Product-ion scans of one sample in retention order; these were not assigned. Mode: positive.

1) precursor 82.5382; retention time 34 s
62.0269 -- 75 | 53.0204 -- 64 | 50.9899 -- 54 | 49.9906 -- 1000 | 42.0362 -- 143 | 40.9922 -- 151

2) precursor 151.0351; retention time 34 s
114.9856 -- 98 | 110.0080 -- 406 | 68.9835 -- 1000 | 66.0200 -- 313

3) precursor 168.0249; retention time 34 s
127.0227 -- 129 | 127.0131 -- 70 | 127.0008 -- 467 | 113.9775 -- 255 | 99.0306 -- 104 | 85.9716 -- 1000 | 84.9578 -- 58 | 83.0338 -- 274 | 68.9832 -- 379 | 66.0223 -- 135

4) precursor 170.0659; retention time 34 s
139.0322 -- 63 | 129.0289 -- 121 | 111.0134 -- 98 | 110.0104 -- 194 | 101.0288 -- 40 | 96.9942 -- 59 | 87.9725 -- 87 | 86.9929 -- 475 | 70.9833 -- 112 | 68.9835 -- 1000 | 66.0194 -- 216

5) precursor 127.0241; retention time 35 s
85.9710 -- 1000 | 84.9609 -- 518 | 83.0330 -- 43 | 68.9841 -- 485 | 40.9903 -- 120

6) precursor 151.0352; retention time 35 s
110.0086 -- 239 | 86.9931 -- 75 | 68.9829 -- 1000 | 66.0211 -- 205

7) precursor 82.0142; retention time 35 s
82.0172 -- 218 | 75.9887 -- 140 | 56.9667 -- 45 | 54.9365 -- 59 | 49.9903 -- 1000 | 42.0367 -- 52 | 40.9906 -- 574

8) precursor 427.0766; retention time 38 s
427.0730 -- 734 | 399.0856 -- 43 | 381.0684 -- 720 | 321.0508 -- 382 | 261.0292 -- 1000 | 243.0170 -- 705 | 201.0073 -- 242 | 182.9968 -- 456 | 170.9970 -- 254 | 158.9966 -- 306 | 144.9773 -- 41 | 143.0000 -- 128 | 140.9864 -- 131 | 110.9764 -- 83 | 98.9757 -- 376

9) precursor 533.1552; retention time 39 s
441.0909 -- 123 | 381.0709 -- 246 | 362.0956 -- 1000 | 321.0450 -- 63 | 281.0709 -- 344 | 272.0661 -- 230 | 261.0291 -- 189 | 243.0142 -- 89 | 231.0163 -- 45 | 219.0208 -- 82 | 201.0039 -- 46 | 200.0432 -- 64 | 191.0373 -- 165 | 182.9964 -- 65 | 182.0319 -- 103 | 158.9951 -- 102 | 145.0511 -- 57 | 97.0298 -- 43 | 85.0279 -- 55

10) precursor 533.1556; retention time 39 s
443.1273 -- 46 | 441.0834 -- 58 | 381.0694 -- 262 | 362.0958 -- 1000 | 321.0502 -- 98 | 281.0685 -- 384 | 279.0366 -- 46 | 272.0637 -- 225 | 261.0303 -- 123 | 243.0176 -- 54 | 219.0173 -- 73 | 201.0042 -- 48 | 200.0426 -- 66 | 191.0385 -- 178 | 182.9982 -- 57 | 182.0338 -- 138 | 170.9955 -- 52 | 158.9951 -- 55 | 127.0383 -- 56 | 85.0282 -- 61

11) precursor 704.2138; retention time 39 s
533.6519 -- 116 | 533.1567 -- 607 | 443.1175 -- 76 | 441.0880 -- 51 | 362.0948 -- 1000 | 360.1451 -- 85 | 281.0673 -- 296 | 272.0637 -- 146 | 200.0419 -- 83 | 191.0392 -- 158 | 158.9972 -- 46 | 85.0283 -- 45

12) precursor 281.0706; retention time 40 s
219.0131 -- 360 | 201.0060 -- 271 | 194.9081 -- 54 | 191.0379 -- 89 | 182.0298 -- 69 | 170.9926 -- 159 | 160.9581 -- 49 | 158.9934 -- 595 | 152.9813 -- 48 | 146.0189 -- 62 | 136.9903 -- 45 | 134.0124 -- 45 | 127.0343 -- 44 | 126.9672 -- 65 | 124.9885 -- 85 | 122.9747 -- 57 | 112.9913 -- 68 | 110.9739 -- 202 | 109.0289 -- 114 | 101.0046 -- 78 | 98.9747 -- 1000 | 97.0304 -- 70 | 94.9798 -- 50 | 93.0120 -- 50 | 85.0276 -- 147 | 81.0327 -- 86 | 73.0257 -- 44 | 69.0342 -- 42 | 68.9647 -- 111 | 61.0312 -- 60 | 56.9655 -- 92

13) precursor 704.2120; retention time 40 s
533.6523 -- 120 | 533.1483 -- 606 | 441.0953 -- 124 | 381.0610 -- 87 | 362.1529 -- 43 | 362.0941 -- 1000 | 361.1661 -- 43 | 281.0694 -- 297 | 272.0740 -- 89 | 272.0632 -- 121 | 200.0416 -- 49 | 182.0340 -- 53 | 163.0606 -- 69 | 85.0283 -- 68

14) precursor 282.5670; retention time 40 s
281.0525 -- 103 | 221.0335 -- 136 | 202.0763 -- 86 | 201.0170 -- 43 | 192.0467 -- 85 | 178.9322 -- 245 | 178.9142 -- 41 | 160.0697 -- 290 | 158.9975 -- 154 | 143.0014 -- 110 | 140.9854 -- 145 | 124.9877 -- 154 | 110.9747 -- 226 | 109.0255 -- 128 | 104.1070 -- 792 | 102.0970 -- 62 | 98.9754 -- 1000 | 97.0283 -- 90 | 94.9784 -- 149 | 86.0978 -- 170 | 85.0327 -- 113 | 84.9617 -- 85 | 73.0308 -- 118 | 71.0511 -- 77 | 69.0375 -- 102 | 60.0851 -- 142 | 57.0358 -- 139 | 56.9658 -- 46

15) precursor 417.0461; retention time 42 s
417.0459 -- 260 | 381.0728 -- 571 | 381.0589 -- 206 | 321.0471 -- 256 | 261.0248 -- 629 | 243.0179 -- 1000 | 231.0255 -- 69 | 201.0177 -- 139 | 201.0060 -- 499 | 182.9977 -- 728 | 170.9948 -- 246 | 158.9962 -- 540 | 143.0023 -- 144 | 140.9864 -- 250 | 110.9718 -- 127 | 98.9762 -- 409

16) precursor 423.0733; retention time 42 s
365.1045 -- 1000 | 243.0333 -- 56 | 225.0148 -- 46 | 203.0528 -- 132 | 127.0386 -- 138 | 98.9838 -- 82

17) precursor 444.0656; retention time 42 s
444.0664 -- 1000 | 381.0943 -- 29 | 381.0722 -- 336 | 321.0451 -- 220 | 282.0192 -- 132 | 264.0038 -- 48 | 261.0291 -- 680 | 243.0190 -- 542 | 225.0133 -- 44 | 201.0240 -- 28 | 201.0072 -- 83 | 183.0000 -- 145 | 182.9917 -- 132 | 170.9958 -- 179 | 158.9965 -- 296 | 140.9843 -- 139 | 110.9770 -- 31 | 98.9746 -- 282

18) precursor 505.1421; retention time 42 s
325.1270 -- 198 | 321.0403 -- 197 | 289.0829 -- 140 | 204.0854 -- 1000 | 186.0797 -- 394 | 168.0644 -- 480 | 163.0591 -- 943 | 145.0474 -- 528 | 144.0670 -- 198 | 138.0563 -- 885 | 127.0385 -- 247 | 126.0565 -- 124 | 109.0300 -- 214 | 98.0618 -- 109 | 85.0295 -- 543 | 61.0305 -- 43

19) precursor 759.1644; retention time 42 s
759.1672 -- 252 | 723.1889 -- 1000 | 441.0939 -- 320 | 417.0551 -- 820 | 417.0320 -- 93 | 381.0717 -- 446 | 321.0433 -- 82 | 261.0292 -- 209 | 261.0167 -- 74 | 243.0105 -- 71

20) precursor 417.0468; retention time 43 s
417.0525 -- 270 | 381.0689 -- 980 | 321.0597 -- 95 | 321.0500 -- 188 | 279.0411 -- 88 | 261.0300 -- 1000 | 243.0166 -- 576 | 231.0171 -- 121 | 219.0187 -- 157 | 201.0059 -- 263 | 183.0093 -- 215 | 182.9952 -- 249 | 170.9941 -- 242 | 158.9951 -- 349 | 143.0024 -- 158 | 140.9861 -- 126 | 127.0401 -- 149 | 110.9762 -- 181 | 98.9807 -- 53 | 98.9736 -- 314

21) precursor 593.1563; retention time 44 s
519.0107 -- 330 | 365.1159 -- 369 | 355.0774 -- 1000 | 250.9649 -- 153 | 73.0499 -- 41

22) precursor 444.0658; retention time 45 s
444.0680 -- 1000 | 381.0672 -- 125 | 321.0501 -- 115 | 282.0076 -- 277 | 261.0371 -- 118 | 261.0252 -- 412 | 261.0133 -- 59 | 243.0345 -- 129 | 243.0166 -- 569 | 219.0159 -- 109 | 201.0082 -- 78 | 201.0023 -- 220 | 182.9981 -- 370 | 182.9892 -- 50 | 170.9940 -- 190 | 158.9980 -- 449 | 143.0015 -- 66 | 124.9860 -- 164 | 98.9754 -- 317

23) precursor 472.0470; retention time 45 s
419.0571 -- 1000 | 419.0340 -- 194 | 417.0456 -- 678 | 417.0329 -- 129 | 381.0733 -- 493 | 325.1060 -- 57 | 261.0265 -- 51 | 243.0182 -- 443 | 201.0050 -- 134 | 182.9948 -- 170 | 130.0514 -- 108

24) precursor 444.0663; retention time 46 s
444.0630 -- 1000 | 381.0713 -- 131 | 381.0542 -- 34 | 321.0488 -- 109 | 282.0132 -- 146 | 264.0004 -- 21 | 261.0272 -- 383 | 243.0183 -- 196 | 221.9810 -- 19 | 201.0044 -- 224 | 182.9950 -- 263 | 170.9929 -- 192 | 158.9968 -- 215 | 143.0014 -- 57 | 140.9841 -- 36 | 124.9901 -- 58 | 110.9755 -- 52 | 98.9747 -- 290 | 85.0298 -- 32

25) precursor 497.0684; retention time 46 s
444.0954 -- 59 | 444.0698 -- 1000 | 417.0782 -- 171 | 417.0407 -- 114 | 381.0717 -- 531 | 321.0482 -- 325 | 282.0218 -- 117 | 264.0038 -- 68 | 261.0284 -- 506 | 243.0170 -- 511 | 201.0230 -- 59 | 182.9965 -- 349 | 170.9972 -- 182 | 158.9940 -- 299 | 98.9782 -- 76

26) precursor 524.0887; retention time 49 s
444.0653 -- 1000 | 381.0657 -- 155 | 321.0564 -- 59 | 282.0117 -- 75 | 261.0320 -- 158 | 243.0205 -- 90 | 201.0021 -- 98 | 182.0815 -- 83 | 170.9996 -- 83 | 163.0592 -- 55 | 158.9961 -- 77

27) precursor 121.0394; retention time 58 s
121.0378 -- 778 | 103.0577 -- 287 | 93.0438 -- 1000 | 91.0521 -- 45 | 84.9561 -- 304 | 66.0357 -- 651 | 43.0565 -- 139 | 40.9716 -- 91

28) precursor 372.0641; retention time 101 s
356.0898 -- 198 | 356.0675 -- 791 | 286.0101 -- 177 | 282.0716 -- 117 | 282.0443 -- 410 | 268.0203 -- 114 | 268.0002 -- 1000 | 267.0054 -- 742 | 266.0215 -- 228 | 251.9633 -- 194 | 250.9748 -- 166 | 98.9864 -- 104 | 84.9599 -- 64 | 74.0498 -- 390 | 73.0472 -- 677 | 45.0241 -- 47

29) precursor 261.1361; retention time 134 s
244.1151 -- 95 | 217.0592 -- 268 | 198.1160 -- 512 | 160.9799 -- 461 | 141.9574 -- 433 | 136.9236 -- 284 | 132.0979 -- 209 | 98.9759 -- 121 | 97.9692 -- 480 | 86.0948 -- 928 | 84.0446 -- 1000 | 72.9358 -- 104 | 71.9506 -- 51

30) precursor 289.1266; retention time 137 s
289.1301 -- 1000 | 271.1177 -- 209 | 244.8237 -- 50 | 244.1137 -- 99 | 243.0534 -- 198 | 229.0707 -- 193 | 227.0156 -- 144 | 208.1308 -- 92 | 194.0474 -- 133 | 183.0655 -- 65 | 157.9005 -- 160 | 145.1018 -- 38 | 130.0578 -- 109 | 99.0412 -- 95 | 91.0535 -- 152 | 84.9647 -- 88 | 84.9590 -- 220 | 82.9822 -- 58

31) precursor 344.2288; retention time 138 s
327.1999 -- 885 | 327.0981 -- 54 | 327.0757 -- 134 | 283.1710 -- 208 | 280.0896 -- 66 | 255.1237 -- 63 | 239.1617 -- 46 | 221.1342 -- 132 | 215.0163 -- 87 | 177.1103 -- 324 | 174.9951 -- 52 | 172.0831 -- 52 | 151.0493 -- 85 | 133.0846 -- 824 | 98.9829 -- 128 | 89.0601 -- 1000 | 45.0368 -- 478

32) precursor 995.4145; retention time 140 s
385.1547 -- 177 | 353.1604 -- 56 | 353.1445 -- 113 | 339.1285 -- 55 | 177.0735 -- 1000 | 145.0502 -- 109

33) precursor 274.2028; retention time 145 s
256.1534 -- 125 | 256.0437 -- 188 | 239.1299 -- 121 | 238.0500 -- 242 | 230.2458 -- 119 | 221.1190 -- 175 | 214.9184 -- 287 | 212.0749 -- 57 | 211.1280 -- 512 | 179.0688 -- 157 | 175.1136 -- 52 | 171.0113 -- 205 | 140.9179 -- 279 | 139.0755 -- 92 | 131.0495 -- 90 | 113.9754 -- 167 | 105.0688 -- 60 | 99.0440 -- 117 | 95.0535 -- 115 | 91.0558 -- 112 | 84.9620 -- 524 | 77.0364 -- 138 | 72.9381 -- 134 | 56.9681 -- 118 | 46.0683 -- 1000

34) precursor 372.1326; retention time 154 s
356.0792 -- 349 | 356.0580 -- 175 | 355.1880 -- 116 | 355.1093 -- 203 | 354.0588 -- 174 | 327.0772 -- 98 | 319.1605 -- 55 | 312.1143 -- 55 | 283.0929 -- 104 | 282.0743 -- 104 | 282.0423 -- 78 | 267.9993 -- 1000 | 266.9961 -- 365 | 266.0264 -- 101 | 265.0144 -- 100 | 251.9651 -- 171 | 249.9948 -- 73 | 249.9816 -- 49 | 223.9366 -- 139 | 185.0891 -- 63 | 133.0886 -- 205 | 111.0526 -- 81 | 98.9833 -- 184 | 91.0536 -- 44 | 89.0610 -- 138 | 74.0478 -- 239 | 73.0489 -- 469 | 46.0759 -- 47 | 46.0674 -- 120 | 45.0357 -- 83

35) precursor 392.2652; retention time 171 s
392.2650 -- 1000 | 356.1573 -- 38 | 306.2312 -- 71 | 150.0268 -- 87 | 149.0221 -- 165 | 87.0446 -- 475 | 57.0747 -- 19

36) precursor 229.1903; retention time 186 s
165.0845 -- 223 | 153.0698 -- 143 | 136.9220 -- 676 | 121.1007 -- 64 | 98.9725 -- 172 | 95.0475 -- 113 | 91.0556 -- 221 | 84.9645 -- 160 | 84.9590 -- 53 | 81.0686 -- 260 | 79.0560 -- 51 | 56.9681 -- 174 | 46.0680 -- 1000

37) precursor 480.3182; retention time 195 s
480.3227 -- 1000 | 281.0432 -- 90 | 149.0263 -- 49 | 87.0449 -- 225 | 84.9619 -- 25

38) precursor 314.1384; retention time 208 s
282.0835 -- 84 | 238.1068 -- 310 | 177.0529 -- 1000 | 149.0587 -- 153 | 145.0271 -- 817 | 134.0367 -- 58 | 121.0936 -- 111 | 121.0637 -- 470 | 117.0343 -- 149 | 103.0524 -- 76 | 93.0694 -- 194 | 91.0539 -- 228 | 89.0403 -- 71 | 84.9586 -- 93 | 77.0384 -- 132

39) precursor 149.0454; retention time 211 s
149.0454 -- 60 | 133.0135 -- 1000 | 121.0285 -- 198 | 115.0023 -- 394 | 102.9690 -- 70 | 93.0322 -- 142 | 75.0265 -- 263 | 73.0470 -- 231 | 71.0317 -- 75 | 65.0399 -- 214 | 46.9982 -- 56 | 45.0177 -- 84 | 44.9811 -- 41

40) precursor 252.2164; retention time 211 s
205.9992 -- 106 | 196.0579 -- 93 | 193.0689 -- 61 | 189.9677 -- 376 | 188.9695 -- 61 | 178.0482 -- 79 | 171.9719 -- 77 | 130.9211 -- 51 | 115.9525 -- 48 | 101.0602 -- 44 | 98.9752 -- 117 | 89.0592 -- 56 | 84.9625 -- 54 | 73.0323 -- 63 | 46.0681 -- 1000 | 43.0203 -- 135

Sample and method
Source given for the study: unidentified soil organisms
MS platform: TripleTOF 5600
Method: positive mode, TripleTOF 5600
Material: soil
Data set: Nitrogen deposition soil samples
Tags: untargeted soil metabolomics
Repository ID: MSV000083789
